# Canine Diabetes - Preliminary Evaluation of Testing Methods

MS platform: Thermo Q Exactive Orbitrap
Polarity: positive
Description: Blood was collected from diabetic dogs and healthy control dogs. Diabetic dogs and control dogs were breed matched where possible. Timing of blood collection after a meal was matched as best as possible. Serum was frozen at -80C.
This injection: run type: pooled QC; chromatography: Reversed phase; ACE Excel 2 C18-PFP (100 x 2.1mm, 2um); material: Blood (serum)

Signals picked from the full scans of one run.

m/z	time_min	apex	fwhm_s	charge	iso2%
149.0818	0.06	9.5e5	1	-	-
113.0454	0.06	8.8e5	1	-	-
434.2288	0.06	9.9e6	1	1	5
172.9560	0.06	7.8e6	1	-	-
124.0867	0.06	5.7e6	1	1	-
123.0789	0.06	4.8e6	1	-	-
786.5992	0.06	4.2e6	1	1	20
85.0760	0.06	3.8e6	1	-	-
810.5995	0.06	3.4e6	1	1	15
174.9526	0.06	2.3e6	1	-	-
171.9590	0.06	1.5e6	1	-	-
81.0447	0.06	1.3e6	1	-	-
74.0964	0.06	8.1e5	1	-	-
111.5215	0.06	7.0e6	1	-	-
131.5333	0.06	5.8e6	1	-	-
113.0164	0.06	5.2e6	1	-	-
83.0604	0.06	4.4e6	2	1	-
758.5680	0.06	3.8e6	1	1	-
90.0084	0.06	3.3e6	1	-	-
780.5521	0.06	3.1e6	1	1	-
112.5194	0.06	2.9e6	1	-	-
101.0709	0.06	2.4e6	1	-	-
406.7470	0.06	2.3e6	1	2	-
144.9819	0.06	2.1e6	1	1	47
784.5837	0.06	1.9e6	1	1	-
432.7630	0.06	1.9e6	1	2	-
417.7391	0.06	1.8e6	1	2	-
420.7626	0.06	1.8e6	1	2	-
247.1658	0.06	1.1e6	1	-	-
806.5684	0.06	1.1e6	1	1	-
282.9096	0.06	1.0e6	1	1	-
407.7518	0.06	9.6e5	1	2	-
419.7556	0.06	9.1e5	1	2	-
808.5818	0.06	7.9e5	1	1	-
111.0199	0.07	9.6e7	1	-	-
112.0176	0.07	3.8e7	1	-	-
109.5219	0.07	3.6e7	1	-	-
98.0137	0.07	1.5e7	1	-	-
99.5120	0.07	1.2e7	1	-	-
90.5067	0.07	9.2e6	1	-	-
89.0082	0.07	8.0e6	1	-	-
181.9877	0.07	5.3e6	1	-	-
100.5099	0.07	4.3e6	1	-	-
122.5469	0.07	4.2e6	1	-	-
91.5044	0.07	3.6e6	1	-	-
186.9805	0.07	3.1e6	1	1	13
111.5185	0.07	2.6e6	1	-	-
132.5310	0.07	2.4e6	1	-	-
114.0163	0.07	1.5e6	1	-	-
140.9613	0.07	1.5e6	1	-	-
139.9876	0.07	1.2e6	1	-	-
226.0114	0.07	9.3e5	1	-	-
100.0109	0.07	8.2e5	1	-	-
110.0200	0.07	3.7e8	1	-	-
98.5120	0.07	1.7e8	1	-	-
89.5066	0.07	9.4e7	1	-	-
182.9847	0.07	6.8e7	1	1	11
102.0338	0.07	5.6e7	1	-	-
110.5212	0.07	3.8e7	1	-	-
109.0227	0.07	2.3e7	1	-	-
141.9583	0.07	1.7e7	1	1	4
97.5145	0.07	1.2e7	1	-	-
81.5205	0.07	1.1e7	1	-	-
154.9899	0.07	1.1e7	1	1	3
99.0135	0.07	1.0e7	1	-	-
113.9635	0.07	6.2e6	1	1	3
167.0125	0.07	6.2e6	4	-	-
77.9985	0.07	6.2e6	1	-	-
88.5090	0.07	5.9e6	1	-	-
102.5354	0.07	5.0e6	1	-	-
180.9894	0.07	4.3e6	1	-	-
328.9144	0.07	2.1e6	1	-	-
138.9951	0.07	2.0e6	1	-	-
117.0277	0.07	1.9e6	1	-	-
224.0111	0.07	1.9e6	1	-	-
104.0302	0.07	1.5e6	1	-	-
94.0451	0.07	1.3e6	1	-	-
148.4742	0.07	1.3e6	1	-	-
287.8878	0.07	1.2e6	1	-	-
159.9688	0.07	1.2e6	1	-	-
119.0252	0.07	1.2e6	1	-	-
139.9629	0.07	1.1e6	1	-	-
200.9952	0.07	7.8e5	1	-	-
162.9978	0.07	9.5e5	4	-	-
130.5215	0.07	8.5e5	1	-	-
171.9925	0.08	3.0e6	2	1	2
199.9872	0.08	1.3e6	2	-	-
130.9662	0.08	1.3e6	2	-	-
158.9610	0.08	2.4e6	10	-	-
115.0753	0.14	3.5e6	15	-	-
101.0597	0.14	2.6e6	14	1	-
74.0601	0.16	1.6e6	21	-	-
129.0908	0.16	1.6e6	20	-	-
87.0441	0.16	9.9e5	16	-	-
143.1064	0.17	8.7e5	23	1	-
119.0814	0.25	1.2e6	21	-	-
161.0497	0.55	1.5e6	2	1	-
158.0025	0.55	1.5e7	2	1	1
120.0234	0.55	1.3e7	2	1	1
130.0078	0.55	9.5e6	2	1	1
148.0182	0.55	6.5e6	2	1	1
134.9866	0.55	3.7e6	2	1	1
106.9918	0.55	3.3e6	2	1	-
143.0393	0.55	3.2e6	2	1	-
125.0024	0.55	3.2e6	2	1	-
176.0130	0.55	2.9e6	2	1	1
152.9971	0.55	2.6e6	2	1	1
102.0129	0.55	2.1e6	3	1	-
97.0076	0.55	2.1e6	2	-	-
138.0339	0.55	1.9e6	2	1	-
118.0861	0.55	1.7e6	21	-	-
166.0287	0.55	9.0e5	2	1	-
198.0004	0.55	8.4e5	2	-	-
89.4652	0.58	1.6e6	1	-	-
90.5258	0.58	3.3e7	3	1	3
118.9838	0.58	3.1e7	2	-	-
125.9861	0.58	1.6e7	2	1	-
109.9785	0.58	1.6e7	2	-	-
79.0179	0.58	9.8e6	3	-	-
139.4970	0.58	7.0e6	2	-	-
182.9019	0.58	6.7e6	2	1	-
88.0231	0.58	5.8e6	3	-	-
107.4758	0.58	5.4e6	2	-	-
102.0338	0.58	4.2e6	2	-	-
70.0126	0.58	3.8e6	2	-	-
117.4841	0.58	2.8e6	2	-	-
223.9283	0.58	2.5e6	2	1	-
110.0085	0.58	2.2e6	2	1	13
108.9782	0.58	1.7e6	2	-	-
120.9807	0.58	1.5e6	2	-	-
130.9651	0.58	1.3e6	3	-	-
162.0070	0.58	1.3e6	3	-	-
119.4855	0.58	1.2e6	2	-	-
128.4908	0.58	1.1e6	2	-	-
97.9709	0.58	9.1e5	2	1	-
241.9387	0.58	8.4e5	2	-	-
129.4913	0.58	8.1e5	2	-	-
127.9890	0.59	1.7e7	2	1	8
99.5311	0.59	1.2e7	3	1	3
141.9584	0.59	1.0e7	8	1	2
143.9965	0.59	8.8e6	3	1	1
130.4917	0.59	7.6e6	2	-	-
98.4705	0.59	5.7e6	2	-	-
159.9688	0.59	5.3e6	26	-	-
118.4842	0.59	5.0e6	2	-	-
128.0190	0.59	4.7e6	2	1	14
102.9702	0.59	3.7e6	3	1	-
81.5206	0.59	3.7e6	2	-	-
117.9835	0.59	3.2e6	2	-	-
84.9596	0.59	2.9e6	3	-	-
167.0124	0.59	2.6e6	3	1	-
127.4894	0.59	2.6e6	2	-	-
109.4789	0.59	2.5e6	2	-	-
82.5371	0.59	2.3e6	2	-	-
151.0349	0.59	2.2e6	2	1	14
91.0274	0.59	2.1e6	3	-	-
116.4811	0.59	2.0e6	2	-	-
136.9943	0.59	1.9e6	2	-	-
122.0191	0.59	1.8e6	3	-	-
154.9071	0.59	1.5e6	2	-	-
126.4893	0.59	1.5e6	2	-	-
108.4788	0.59	1.4e6	2	-	-
149.9525	0.59	1.2e6	2	-	-
105.0032	0.59	1.2e6	2	1	15
138.9973	0.59	1.2e6	2	-	-
148.9757	0.59	1.2e6	3	-	-
181.9025	0.59	1.2e6	2	-	-
116.9834	0.59	1.0e6	2	-	-
132.0034	0.59	9.9e5	2	-	-
171.9914	0.59	9.6e5	3	-	-
100.0327	0.59	9.5e5	3	-	-
106.9761	0.59	9.2e5	2	-	-
136.9530	0.59	8.2e5	17	-	-
146.0295	0.59	8.1e5	2	1	14
150.0139	0.59	1.7e6	3	1	-
140.0679	0.62	1.9e6	5	-	-
163.1073	0.62	1.1e7	1	1	-
145.0969	0.62	1.1e6	1	1	-
133.0969	0.63	7.7e6	2	1	-
147.1125	0.63	7.2e6	2	1	-
116.0705	0.63	2.2e6	2	1	-
130.0861	0.63	9.7e5	2	1	-
169.1155	0.63	8.7e5	1	1	-
139.1052	0.63	8.6e5	2	1	-
90.9766	0.65	1.7e6	2	-	-
163.0561	0.65	1.8e7	2	1	1
179.0298	0.65	1.1e7	2	1	1
89.0685	0.65	8.1e6	2	1	-
111.0427	0.65	7.7e6	2	1	1
162.0553	0.65	5.9e6	2	-	-
195.0035	0.65	3.1e6	2	1	-
178.0290	0.65	2.7e6	2	-	-
231.0433	0.65	2.1e6	2	1	2
127.0164	0.65	2.0e6	2	-	-
110.0419	0.65	1.9e6	2	-	-
75.0028	0.65	1.6e6	2	-	-
142.9901	0.65	1.5e6	2	-	-
283.0568	0.65	1.4e6	2	1	-
107.0791	0.65	1.4e6	3	1	5
335.0702	0.65	1.1e6	2	1	-
319.0966	0.65	1.1e6	2	1	3
82.0263	0.65	8.8e5	2	-	-
214.0687	0.65	8.7e5	2	-	-
247.0170	0.65	8.7e5	2	1	-
215.0695	0.65	2.2e6	2	1	-
100.0556	0.65	2.0e6	2	-	-
267.0830	0.65	1.6e6	2	1	-
162.0846	0.67	1.1e6	2	-	-
176.1003	0.67	8.2e5	1	1	-
124.0943	0.67	9.9e5	4	-	-
156.0765	0.68	1.1e7	2	1	1
193.1161	0.68	7.3e6	2	1	2
223.0741	0.68	9.3e6	2	1	4
241.0304	0.68	7.5e6	2	1	8
209.0897	0.68	3.4e6	2	1	2
181.1268	0.68	1.6e6	1	1	-
197.1005	0.68	8.9e5	1	-	-
175.1186	0.69	3.5e7	2	1	-
159.9689	0.69	3.1e6	3	-	-
182.9847	0.69	2.7e6	3	-	-
151.5549	0.69	1.6e6	2	2	-
158.0026	0.69	1.0e6	4	-	-
76.0393	0.69	1.0e6	2	-	-
163.0628	0.69	1.0e6	2	2	-
158.9610	0.69	8.2e5	4	-	-
106.0498	0.69	7.2e6	2	1	1
88.0231	0.69	1.8e6	3	-	-
204.1344	0.69	1.8e6	2	1	-
142.5496	0.69	1.8e6	2	-	-
154.0575	0.69	1.8e6	2	-	-
187.1079	0.69	1.7e6	2	1	-
114.0605	0.70	2.4e7	2	1	-
126.0218	0.70	6.9e6	2	1	6
227.1132	0.70	6.7e6	2	1	-
114.5622	0.70	2.4e6	2	-	-
198.0868	0.70	1.9e6	2	1	-
110.0711	0.70	9.0e5	2	1	-
90.5258	0.70	6.8e6	3	-	-
141.9584	0.70	5.5e6	3	-	-
99.5311	0.70	4.4e6	3	-	-
121.0118	0.70	8.4e5	2	-	-
88.0393	0.70	8.0e5	2	-	-
170.0920	0.71	5.0e7	2	1	-
134.0445	0.71	1.6e7	2	1	1
79.0179	0.71	2.2e6	3	-	-
116.0341	0.71	1.2e6	2	-	-
90.0549	0.71	1.2e7	2	1	-
124.0868	0.71	1.0e6	2	-	-
120.0654	0.71	1.1e7	2	-	-
262.9970	0.71	8.7e6	2	1	2
102.0549	0.71	8.3e5	2	1	-
132.0653	0.72	1.2e7	2	1	-
235.0023	0.72	1.8e6	2	1	-
281.0076	0.72	1.5e6	2	1	3
83.0603	0.72	1.4e6	8	-	-
74.0600	0.72	8.2e5	11	-	-
119.0814	0.73	9.4e5	4	-	-
241.1287	0.74	4.6e6	3	1	1
121.0683	0.75	4.9e6	4	-	-
148.0601	0.75	7.1e6	3	1	1
118.0861	0.76	3.3e6	7	1	-
172.9560	0.76	9.2e5	4	1	29
176.1026	0.77	1.3e7	2	1	1
159.0761	0.77	2.5e6	2	1	-
125.9861	0.78	4.0e6	71	1	-
143.9966	0.78	2.5e6	71	1	-
87.0441	0.79	1.1e6	3	1	-
104.0705	0.79	1.7e7	3	1	-
116.0705	0.84	2.8e7	2	1	-
140.0679	0.85	1.2e6	4	1	-
159.9689	0.86	3.7e6	65	-	-
88.0232	0.88	2.6e6	66	-	-
157.0773	0.88	9.2e5	2	1	-
135.0954	0.89	2.9e7	2	1	-
162.0757	0.89	1.0e7	2	1	1
99.5311	0.89	5.3e6	65	-	-
144.0652	0.89	7.9e5	2	1	-
141.9584	0.90	6.0e6	65	-	-
104.0705	0.91	1.1e7	2	1	-
227.1245	0.91	3.8e6	2	1	-
114.0661	0.92	3.3e7	2	1	-
249.1063	0.92	3.0e6	2	1	-
136.0479	0.92	3.8e6	3	1	-
139.0422	0.95	3.4e6	2	1	4
161.0239	0.95	2.3e6	2	1	4
269.0617	1.02	7.9e6	2	1	8
136.0426	1.02	2.3e6	2	1	5
140.0680	1.03	1.2e6	52	-	-
118.0861	1.11	2.5e7	2	1	-
72.0808	1.11	1.4e6	2	1	-
90.5258	1.26	1.1e7	64	-	-
81.5206	1.26	8.1e5	64	-	-
139.9820	1.28	8.1e5	66	-	-
70.0125	1.29	8.4e5	66	-	-
182.9848	1.29	2.9e6	65	-	-
167.0125	1.29	7.9e5	70	-	-
102.0338	1.29	1.4e6	63	-	-
150.0581	1.38	1.7e7	3	1	4
133.0316	1.38	1.6e6	3	1	4
129.0519	1.45	1.4e6	3	1	-
105.0368	1.57	2.1e6	3	1	7
118.9425	1.60	9.6e5	65	-	-
136.9530	1.60	8.9e5	65	1	-
84.9597	1.78	1.1e6	67	-	-
79.0179	1.79	3.2e6	65	-	-
102.9702	1.79	1.6e6	66	-	-
276.9860	1.84	9.5e5	8	1	-
166.0259	1.85	1.5e6	6	-	-
287.9795	1.85	1.1e6	7	-	-
83.0604	1.86	1.5e6	3	1	-
437.9716	1.88	8.5e5	4	-	-
111.0076	1.88	4.3e6	4	1	-
215.0157	1.89	1.1e8	4	1	1
210.0606	1.89	1.0e8	4	1	1
129.0181	1.89	7.2e7	4	1	1
147.0285	1.89	3.9e7	4	1	1
175.0234	1.89	3.6e7	4	1	1
193.0340	1.89	2.4e7	4	1	2
308.0204	1.89	1.8e7	3	2	-
157.0130	1.89	1.4e7	4	1	1
212.0074	1.89	1.3e7	5	2	-
139.0024	1.89	1.1e7	4	1	1
238.0915	1.89	9.1e6	4	1	-
221.0357	1.89	8.6e6	4	-	-
216.0803	1.89	7.9e6	4	-	-
407.0425	1.89	6.2e6	4	1	4
134.0348	1.89	5.5e6	4	-	-
311.0304	1.89	4.2e6	3	1	-
118.0861	1.89	4.1e6	10	1	-
152.0453	1.89	3.0e6	4	-	-
438.9795	1.89	2.2e6	4	1	11
199.0540	1.89	1.8e6	4	-	-
83.0604	1.89	1.4e6	4	-	-
409.0188	1.89	1.4e6	4	1	-
423.0072	1.89	1.3e6	6	1	-
615.0345	1.89	1.1e6	3	-	-
224.0759	1.89	9.9e5	4	-	-
413.0627	1.89	9.6e5	4	1	4
181.0435	1.89	2.8e6	4	-	-
230.9897	1.89	1.4e6	4	-	-
163.0329	1.89	1.1e6	4	-	-
136.5073	1.91	1.2e6	7	-	-
145.5127	1.92	7.8e6	8	1	3
154.5179	1.92	6.5e6	7	-	-
122.5100	1.92	7.9e5	7	-	-
157.0204	1.93	2.4e6	8	-	-
88.0232	2.01	2.7e6	15	-	-
118.9425	2.01	1.0e6	16	-	-
102.0338	2.01	9.8e5	14	-	-
136.9531	2.02	9.1e5	15	-	-
120.9807	2.02	7.9e5	15	-	-
143.9966	2.08	2.3e6	15	-	-
159.9689	2.09	3.3e6	15	-	-
141.9584	2.11	4.8e6	16	-	-
125.9862	2.11	3.8e6	15	-	-
182.9848	2.11	2.0e6	16	1	24
84.9597	2.11	1.2e6	15	1	-
90.5259	2.11	8.8e6	15	1	-
79.0179	2.11	3.1e6	16	-	-
102.9702	2.12	1.8e6	15	-	-
148.9757	2.13	8.2e5	15	-	-
119.5245	2.17	1.8e6	3	-	-
122.0272	2.17	1.5e6	3	-	-
99.0113	2.18	1.1e6	3	-	-
206.9993	2.19	3.6e6	8	1	-
132.1017	2.19	2.5e7	3	1	-
86.0964	2.19	1.5e6	3	-	-
83.0604	2.20	9.2e5	7	-	-
151.0069	2.21	1.2e6	4	2	-
145.0290	2.21	1.2e8	4	1	5
142.0207	2.21	6.9e7	5	1	3
123.0472	2.21	9.2e6	4	1	5
140.0737	2.21	7.0e6	4	1	-
299.0060	2.21	5.6e6	4	1	13
161.0238	2.21	3.5e6	4	1	-
269.0448	2.21	1.7e6	4	1	-
160.9940	2.21	1.5e6	5	-	-
203.5419	2.21	1.2e6	4	-	-
297.9980	2.21	1.1e6	4	-	-
77.0055	2.21	1.0e6	4	-	-
105.0368	2.22	5.7e8	4	1	5
87.0263	2.22	1.6e7	4	1	6
142.5224	2.22	6.5e6	5	-	-
143.0185	2.22	6.4e6	5	-	-
329.0390	2.22	6.3e6	5	1	10
106.0361	2.22	4.9e6	4	-	-
139.0421	2.22	2.3e6	4	-	-
289.0034	2.22	1.4e6	4	-	-
194.9769	2.22	1.1e6	6	-	-
289.0509	2.22	1.0e6	4	-	-
179.0043	2.22	9.7e5	6	-	-
150.0068	2.22	5.0e6	6	-	-
85.0106	2.22	1.0e6	3	-	-
203.0404	2.22	7.7e6	4	-	-
204.0379	2.22	1.1e6	4	-	-
191.0218	2.22	1.1e6	6	-	-
105.0666	2.25	1.2e6	3	-	-
101.5141	2.26	2.0e6	7	-	-
111.0211	2.26	8.2e5	4	-	-
110.5192	2.26	1.2e7	4	-	-
